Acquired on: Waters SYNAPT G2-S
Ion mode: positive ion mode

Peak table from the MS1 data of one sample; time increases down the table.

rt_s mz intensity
439 354.202 9.1e2
439 283.047 8.7e2
439 228.101 8.6e2
439 307.200 8.5e2
439 238.180 8.3e2
439 468.386 8.1e2
439 353.204 7.7e2
439 132.078 7.5e2
439 479.208 7.1e2
439 324.325 7.1e2
439 327.076 7.0e2
439 608.382 6.9e2
439 180.102 6.7e2
439 170.164 6.0e2
439 292.187 5.9e2
439 483.217 5.6e2
439 179.117 5.3e2
442 154.122 6.7e2
447 100.957 7.7e2
447 128.118 6.4e2
447 388.393 5.8e2
451 250.940 7.2e2
451 164.007 6.5e2
451 388.253 5.6e2
451 138.055 5.2e2
455 309.039 6.2e2
455 271.962 5.4e2
459 752.227 1.0e3
459 144.102 3.4e2
464 144.928 1.1e3
464 415.250 4.3e2
464 335.110 3.5e2
464 177.125 3.3e2
467 154.122 4.0e2
467 367.094 2.6e2
471 178.873 9.3e2
471 116.986 6.0e2
476 252.939 8.4e2
476 723.503 5.4e2
476 200.989 5.2e2
479 289.140 6.0e2
479 395.165 5.6e2
479 141.983 4.9e2
479 533.336 3.8e2
479 341.353 3.1e2
484 211.912 7.7e2
484 445.288 4.5e2
487 275.106 9.9e2
487 120.102 8.3e2
487 462.286 4.6e2
487 291.083 4.2e2
492 126.128 8.2e2
492 158.013 7.9e2
492 173.079 4.5e2
496 206.139 1.0e3
496 339.211 8.9e2
496 102.969 8.8e2
496 143.019 7.7e2
496 324.198 6.1e2
499 384.219 9.2e2
499 266.159 9.1e2
499 191.138 7.0e2
499 228.151 6.8e2
499 165.990 6.1e2
499 159.970 5.9e2
499 205.647 5.4e2
499 162.899 4.9e2
504 375.214 9.4e2
504 280.175 6.5e2
504 379.192 4.7e2
508 184.109 9.0e2
508 718.338 8.3e2
508 486.253 6.2e2
513 353.204 7.4e2
513 324.324 7.1e2
513 723.361 6.6e2
513 312.226 6.6e2
513 417.032 6.3e2
513 285.333 5.4e2
516 209.128 9.2e2
516 270.133 9.0e2
516 507.274 8.1e2
516 210.087 7.9e2
516 710.201 7.4e2
516 377.168 7.3e2
516 258.132 7.0e2
516 174.129 5.6e2
516 175.133 5.5e2
521 292.189 9.7e2
521 311.203 8.8e2
521 439.216 8.1e2
521 750.369 7.7e2
521 445.262 6.6e2
521 298.218 5.6e2
525 413.263 9.9e2
525 204.112 9.6e2
525 118.065 9.0e2
525 253.190 8.0e2
525 432.276 7.3e2
525 556.439 7.1e2
525 324.985 6.8e2
525 424.361 6.2e2
525 176.107 6.2e2
525 551.253 5.5e2
528 326.110 1.0e3
528 297.178 9.0e2
528 227.145 8.8e2
528 210.111 8.7e2
528 339.186 8.2e2
528 310.136 8.2e2
528 649.314 8.2e2
528 650.320 7.5e2
533 290.174 9.6e2
533 721.350 8.7e2
533 254.102 7.8e2
533 236.165 7.5e2
533 186.074 7.3e2
533 149.096 6.4e2
533 407.334 6.3e2
533 614.176 5.9e2
533 384.221 5.7e2
537 212.164 1.0e3
537 689.194 1.0e3
537 503.104 9.6e2
537 345.168 9.2e2
537 208.132 8.5e2
537 582.270 8.3e2
537 105.034 8.2e2
537 166.086 7.9e2
537 834.387 7.8e2
537 146.980 6.3e2
537 170.117 6.2e2
537 170.094 5.8e2
541 342.016 9.7e2
541 271.128 9.4e2
541 311.195 8.7e2
541 710.207 7.6e2
541 126.960 7.4e2
541 423.174 6.6e2
545 357.210 8.8e2
545 327.077 8.6e2
545 668.329 8.6e2
545 639.292 8.2e2
545 161.095 8.0e2
545 750.516 7.5e2
545 192.101 7.0e2
545 590.300 7.0e2
545 238.106 6.2e2
545 176.128 6.0e2
545 520.330 5.6e2
550 512.410 9.2e2
550 764.212 9.1e2
550 280.118 8.8e2
550 170.137 8.8e2
550 371.099 8.3e2
550 409.156 8.1e2
554 494.211 1.0e3
554 266.998 1.0e3
554 428.203 9.4e2
554 135.081 9.1e2
554 254.139 8.7e2
554 343.014 8.1e2
554 228.158 7.1e2
554 223.107 6.7e2
557 132.102 1.1e3
557 510.252 1.0e3
557 596.298 9.5e2
557 210.185 9.1e2
557 402.096 9.0e2
557 459.175 7.6e2
557 187.109 7.0e2
557 287.163 6.6e2
562 425.130 1.0e3
562 221.084 1.0e3
562 591.276 9.9e2
562 387.173 9.5e2
562 225.073 8.7e2
562 280.174 7.8e2
562 579.275 7.4e2
562 484.240 7.3e2
562 597.276 6.6e2
562 209.128 5.8e2
566 246.133 9.2e2
566 427.386 7.6e2
566 267.134 7.3e2
566 324.324 6.9e2
566 111.092 6.4e2
571 608.299 1.0e3
571 429.083 1.0e3
571 351.153 9.6e2
571 493.227 9.1e2
571 181.159 9.0e2
571 250.107 8.4e2
571 324.144 8.1e2
571 415.255 6.9e2
574 256.117 1.0e3
574 452.208 1.0e3
574 472.229 9.5e2
574 300.083 9.2e2
574 275.104 9.0e2
